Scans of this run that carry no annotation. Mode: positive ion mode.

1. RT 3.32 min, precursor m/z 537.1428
166.079, 127 | 177.016, 90 | 183.112, 73 | 205.015, 591 | 206.016, 128 | 207.017, 83 | 213.985, 77 | 223.025, 999 | 224.029, 103 | 227.019, 63 | 241.036, 604 | 259.049, 116 | 263.018, 70 | 286.036, 96 | 369.214, 64 | 371.078, 351 | 371.130, 68 | 372.083, 246

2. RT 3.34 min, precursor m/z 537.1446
110.068, 70 | 159.014, 101 | 168.794, 67 | 169.128, 68 | 177.020, 140 | 205.014, 633 | 206.016, 132 | 223.025, 999 | 224.026, 119 | 241.037, 880 | 242.041, 164 | 259.048, 94 | 332.230, 69 | 371.080, 630 | 372.086, 260 | 373.087, 76 | 389.091, 190 | 390.105, 84

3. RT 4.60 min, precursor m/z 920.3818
136.059, 671 | 161.021, 686 | 286.143, 879 | 295.144, 731 | 304.118, 701 | 305.117, 790 | 353.932, 745 | 405.895, 865 | 428.217, 701 | 463.314, 701 | 470.220, 924 | 510.866, 701 | 619.836, 790 | 668.823, 924 | 742.363, 760 | 760.701, 671 | 770.171, 999 | 873.083, 671

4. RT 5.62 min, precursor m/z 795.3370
129.103, 124 | 198.931, 105 | 212.104, 95 | 321.865, 99 | 331.654, 118 | 404.011, 107 | 408.812, 103 | 409.160, 999 | 410.162, 273 | 471.906, 93 | 481.171, 97 | 541.088, 124 | 625.317, 99 | 679.066, 99 | 679.185, 109 | 698.998, 95 | 706.006, 139 | 760.015, 97

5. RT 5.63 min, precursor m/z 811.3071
134.998, 101 | 136.059, 80 | 162.043, 83 | 184.073, 70 | 288.161, 101 | 327.993, 76 | 346.100, 85 | 396.791, 92 | 409.164, 140 | 425.134, 999 | 426.140, 250 | 427.138, 206 | 486.356, 82 | 517.347, 77 | 545.091, 72 | 597.882, 70 | 623.117, 70 | 644.752, 70

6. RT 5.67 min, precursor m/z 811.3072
110.064, 115 | 184.073, 357 | 292.038, 115 | 297.944, 115 | 316.984, 106 | 341.298, 124 | 409.168, 235 | 425.136, 999 | 426.133, 253 | 427.135, 151 | 440.993, 104 | 511.850, 120 | 529.984, 104 | 577.871, 106 | 610.896, 142 | 745.231, 104 | 749.318, 111 | 809.447, 106

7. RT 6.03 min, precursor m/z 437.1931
108.083, 127 | 120.080, 92 | 133.059, 64 | 163.038, 66 | 167.171, 91 | 177.001, 110 | 184.065, 76 | 189.119, 75 | 218.078, 66 | 239.911, 66 | 251.004, 79 | 255.014, 85 | 261.020, 88 | 303.117, 125 | 304.119, 92 | 355.227, 70 | 390.261, 66 | 437.191, 999

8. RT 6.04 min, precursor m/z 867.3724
195.031, 150 | 204.053, 141 | 209.113, 146 | 304.354, 137 | 384.331, 152 | 393.989, 115 | 437.191, 231 | 453.166, 999 | 454.170, 346 | 464.778, 128 | 516.795, 120 | 536.995, 120 | 640.766, 131 | 686.905, 146 | 711.690, 118 | 715.029, 133 | 725.577, 122 | 798.944, 118

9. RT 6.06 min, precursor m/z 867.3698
117.088, 105 | 133.079, 102 | 175.057, 90 | 178.039, 97 | 190.058, 102 | 301.196, 105 | 354.946, 88 | 386.704, 93 | 428.863, 99 | 437.203, 164 | 438.209, 121 | 453.168, 999 | 454.169, 444 | 455.166, 315 | 579.837, 90 | 686.937, 93 | 722.988, 100 | 770.281, 104

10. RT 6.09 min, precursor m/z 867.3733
437.198, 124 | 453.167, 999 | 454.171, 319 | 455.172, 130

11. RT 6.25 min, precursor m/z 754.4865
98.983, 193 | 109.098, 165 | 162.052, 224 | 176.869, 196 | 184.067, 411 | 202.090, 184 | 221.932, 178 | 303.117, 169 | 324.209, 181 | 361.160, 169 | 409.049, 196 | 414.248, 169 | 437.195, 999 | 438.201, 242 | 446.168, 215 | 468.914, 175 | 571.486, 184 | 682.422, 181

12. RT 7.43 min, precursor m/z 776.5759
85.095, 105 | 140.927, 116 | 146.979, 142 | 168.871, 128 | 184.070, 999 | 186.069, 113 | 215.120, 124 | 330.240, 116 | 337.260, 132 | 339.281, 126 | 407.335, 103 | 438.992, 107 | 451.191, 130 | 487.291, 124 | 497.964, 105 | 542.806, 146 | 582.972, 118 | 583.952, 134

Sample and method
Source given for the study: Homo sapiens
Instrument: maXis
Preparation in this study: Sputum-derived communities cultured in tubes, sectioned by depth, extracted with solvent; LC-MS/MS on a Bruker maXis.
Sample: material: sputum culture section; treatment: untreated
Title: 3D WinCF Tubes
